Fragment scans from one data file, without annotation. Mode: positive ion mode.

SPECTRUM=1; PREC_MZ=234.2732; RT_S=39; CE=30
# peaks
118.0864(100)
$$$$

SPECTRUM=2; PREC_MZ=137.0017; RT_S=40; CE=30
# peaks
116.0056(100)
86.0042(33)
107.0005(27)
95.0094(12)
76.9989(8)
125.0108(7)
120.0017(4)
79.0219(3)
108.9961(2)
56.9656(2)
97.9950(2)
$$$$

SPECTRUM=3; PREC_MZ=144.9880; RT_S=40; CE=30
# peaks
62.0192(100)
123.9917(88)
79.0219(73)
114.9865(53)
134.9200(46)
61.0114(9)
116.9096(8)
90.9483(5)
115.9816(5)
71.9300(4)
63.9985(4)
72.9378(4)
78.0141(3)
70.9586(2)
105.9812(2)
89.9404(2)
$$$$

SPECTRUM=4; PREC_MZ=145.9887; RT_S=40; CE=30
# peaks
62.0192(100)
78.0141(73)
79.0219(52)
62.9907(51)
61.0114(26)
124.9923(26)
136.9204(12)
137.9282(12)
134.9200(9)
57.9356(9)
137.9182(9)
123.9918(8)
133.9972(6)
115.9840(5)
64.0150(5)
122.9412(5)
75.9460(4)
81.0177(4)
63.9985(4)
122.9312(4)
63.0225(3)
73.9304(2)
$$$$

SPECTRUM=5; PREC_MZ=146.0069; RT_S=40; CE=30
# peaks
62.0192(100)
78.0141(88)
79.0219(61)
62.9907(56)
124.9922(44)
61.0114(29)
136.9206(13)
137.9282(11)
123.9918(8)
57.9356(8)
134.9200(7)
64.0150(6)
137.9186(6)
115.9842(6)
81.0177(6)
114.9866(6)
133.9973(6)
63.9986(4)
122.9414(3)
75.9462(3)
122.9312(3)
63.0226(3)
$$$$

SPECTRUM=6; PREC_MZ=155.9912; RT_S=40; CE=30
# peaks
79.0219(100)
62.0192(28)
78.0140(12)
61.0114(10)
63.9985(7)
137.9182(7)
62.9905(6)
125.9894(6)
63.0225(4)
118.9398(4)
153.9490(4)
81.9365(3)
$$$$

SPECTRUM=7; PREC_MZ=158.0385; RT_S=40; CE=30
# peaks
79.0219(100)
116.0056(72)
80.0253(66)
80.0213(24)
125.0109(8)
107.0004(7)
63.9985(6)
86.0042(5)
95.0095(3)
61.0114(3)
117.0035(3)
$$$$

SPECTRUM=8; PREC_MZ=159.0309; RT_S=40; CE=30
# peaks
79.0219(100)
81.0177(92)
72.0451(14)
61.0114(8)
63.9985(4)
114.0553(4)
65.9943(4)
117.0035(2)
63.0072(2)
$$$$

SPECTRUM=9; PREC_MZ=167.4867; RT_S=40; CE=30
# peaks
78.0141(100)
62.9907(69)
79.0219(43)
144.9879(36)
150.9512(33)
123.9917(28)
61.0114(27)
152.9669(26)
134.9563(24)
108.0169(24)
114.9865(15)
138.0182(14)
90.9483(8)
62.0192(7)
89.9405(7)
134.9199(7)
157.0112(6)
72.9378(6)
152.9305(5)
107.9509(4)
71.9301(4)
153.9935(3)
$$$$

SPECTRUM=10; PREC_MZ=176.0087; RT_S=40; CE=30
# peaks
116.0056(100)
125.0108(13)
107.0004(12)
146.0071(6)
137.0018(3)
86.0042(3)
$$$$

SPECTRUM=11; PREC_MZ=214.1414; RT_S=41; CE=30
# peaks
214.1413(100)
141.0004(5)
131.9743(2)
113.9638(2)
158.0269(2)
55.9351(2)
128.9509(2)
146.9611(2)
203.9381(1)
90.9481(1)
53.0393(1)
201.9225(1)
162.9495(1)
110.0637(1)
183.9111(1)
191.1061(1)
196.8498(1)
$$$$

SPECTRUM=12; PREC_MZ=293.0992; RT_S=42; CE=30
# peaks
202.0598(100)
156.0361(8)
193.0545(6)
129.0310(6)
171.0413(5)
147.0309(3)
141.0307(2)
$$$$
